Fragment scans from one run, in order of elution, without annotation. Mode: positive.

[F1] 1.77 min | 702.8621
{"mz_values": [90.9769,158.9637,226.9510,294.9383,362.9254,430.9129],
 "intensity_values": [10,16,100,6,17,5]}

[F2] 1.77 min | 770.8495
{"mz_values": [90.9770,158.9638,226.9510,294.9383,362.9255,430.9130],
 "intensity_values": [9,15,100,6,27,11]}

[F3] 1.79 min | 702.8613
{"mz_values": [90.9770,158.9639,226.9510,294.9387,362.9251,430.9124],
 "intensity_values": [7,12,100,5,16,4]}

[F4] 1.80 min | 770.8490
{"mz_values": [90.9772,158.9642,226.9511,294.9379,294.9713,362.9244,396.6626,430.9134],
 "intensity_values": [6,12,100,8,3,24,4,13]}

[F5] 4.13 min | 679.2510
{"mz_values": [163.0001,167.0699,168.0733,169.0745,170.0782,209.0804,210.0839,211.0856,212.0883,231.0618,331.0990,371.0735,471.1111,507.1061],
 "intensity_values": [8,100,47,14,6,83,66,32,11,17,38,24,36,6]}

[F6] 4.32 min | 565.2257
{"mz_values": [51.9253,86.0956,181.8292,325.3129,336.8323,336.8680,565.2242],
 "intensity_values": [5,7,7,7,14,13,100]}

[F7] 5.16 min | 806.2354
{"mz_values": [83.0157,85.0289,88.0219,116.0530,148.0245,167.0701,189.8913,194.8047,209.0806,269.2297,290.0508,501.0475],
 "intensity_values": [3,5,9,60,17,100,3,3,55,3,64,3]}

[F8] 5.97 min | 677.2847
{"mz_values": [237.8223,347.0910,353.1734,633.2479,677.2746],
 "intensity_values": [6,7,11,20,100]}

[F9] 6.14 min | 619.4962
{"mz_values": [74.0970,219.1740,292.2627],
 "intensity_values": [15,100,23]}

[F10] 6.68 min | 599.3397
{"mz_values": [61.9262,225.8691,245.0624,252.1582,289.0525,310.9908,333.2754,351.2874,379.4154,555.3469,580.0201,581.3354,599.3401],
 "intensity_values": [2,3,10,3,100,3,7,8,3,7,3,7,56]}

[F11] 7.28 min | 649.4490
{"mz_values": [59.0497,112.8903,177.0881,193.1192,207.0987,223.1079,223.1298,253.1409,269.1716,283.1496,299.1810,369.2240,500.2050,556.7014],
 "intensity_values": [4,4,100,36,48,5,97,56,5,4,5,4,4,4]}

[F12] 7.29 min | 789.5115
{"mz_values": [65.9205,184.0732,185.0785,190.9280,213.8287,497.3080,513.5213,533.2689,789.5106],
 "intensity_values": [4,35,7,5,4,12,5,25,100]}

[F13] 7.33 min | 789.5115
{"mz_values": [87.0762,119.9488,184.0732,185.0762,185.8356,213.0639,315.1942,485.9469,497.3070,508.1865,533.2740,675.6751,709.6878,789.5099],
 "intensity_values": [3,3,38,4,3,4,5,5,12,4,21,4,3,100]}

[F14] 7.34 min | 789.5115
{"mz_values": [184.0729,281.3221,306.0756,387.9770,497.3078,533.2712,789.5110],
 "intensity_values": [26,3,2,2,11,21,100]}

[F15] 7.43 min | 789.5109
{"mz_values": [184.0732,185.0769,193.8277,231.0547,315.1925,497.3077,533.2714,558.7850,595.7126,789.5106],
 "intensity_values": [21,4,1,1,4,14,19,1,2,100]}

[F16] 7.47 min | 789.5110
{"mz_values": [86.0964,87.0017,184.0732,185.0766,219.1748,294.0191,313.2719,315.1925,391.7807,447.4503,497.3062,533.2701,616.9116,789.5106],
 "intensity_values": [2,1,24,4,2,2,2,5,2,1,15,22,1,100]}

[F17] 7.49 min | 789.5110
{"mz_values": [147.9580,155.1721,158.0101,184.0730,185.0757,205.2497,268.7626,315.1924,428.8290,497.3072,533.2706,605.8715,736.9183,789.5100],
 "intensity_values": [1,1,1,25,3,1,1,4,1,13,23,1,1,100]}

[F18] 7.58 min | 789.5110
{"mz_values": [83.0059,184.0729,185.0767,219.1734,244.2446,315.1925,497.3061,533.2708,634.8643,747.0965,789.5099],
 "intensity_values": [1,35,3,2,1,4,10,22,1,2,100]}

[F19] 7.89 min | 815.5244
{"mz_values": [86.0968,137.9164,177.0824,184.0730,185.0763,219.1729,315.1928,523.3230,533.2720,556.9957,565.8157,653.4800,809.9866,815.5259],
 "intensity_values": [2,1,1,51,6,2,3,14,23,1,1,2,1,100]}

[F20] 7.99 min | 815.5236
{"mz_values": [184.0730,185.0761,219.1733,315.1924,523.3234,533.2712,536.2715,654.6530,716.1761,815.5258],
 "intensity_values": [78,12,2,2,15,24,2,2,2,100]}

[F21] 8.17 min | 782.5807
{"mz_values": [86.0968,184.0730,415.2813,695.5200,708.5521,782.5856],
 "intensity_values": [2,100,3,33,5,11]}

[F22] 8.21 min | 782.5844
{"mz_values": [86.0969,184.0730,393.2997,415.2807,695.5205,708.5521,782.5873],
 "intensity_values": [3,100,2,4,60,9,22]}

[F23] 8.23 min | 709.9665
{"mz_values": [116.0528,224.9767,353.9849,354.9868,355.9804,474.3791,552.3296,608.3916],
 "intensity_values": [12,3,100,3,91,5,2,3]}

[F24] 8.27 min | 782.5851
{"mz_values": [86.0967,184.0730,393.2989,415.2809,695.5207,708.5519,782.5885],
 "intensity_values": [3,100,2,5,53,8,16]}

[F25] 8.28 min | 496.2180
{"mz_values": [88.0219,116.0529,148.0247,187.0362,188.0395,189.0413,283.1691,301.1805,302.1871,432.2018,450.2122,455.3412,478.2076,496.2123],
 "intensity_values": [14,100,74,11,10,5,4,4,7,5,22,11,4,8]}

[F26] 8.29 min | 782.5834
{"mz_values": [86.0969,184.0730,415.2798,695.5204,708.5504,782.5876],
 "intensity_values": [4,100,5,43,5,12]}

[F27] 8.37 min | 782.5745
{"mz_values": [124.9997,184.0730,695.5204,708.5519,782.5837],
 "intensity_values": [2,100,46,6,48]}

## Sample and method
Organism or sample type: Salvia apiana
MS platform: Orbitrap Fusion
Sample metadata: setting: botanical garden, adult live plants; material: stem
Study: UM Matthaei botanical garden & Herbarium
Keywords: Plant peptides
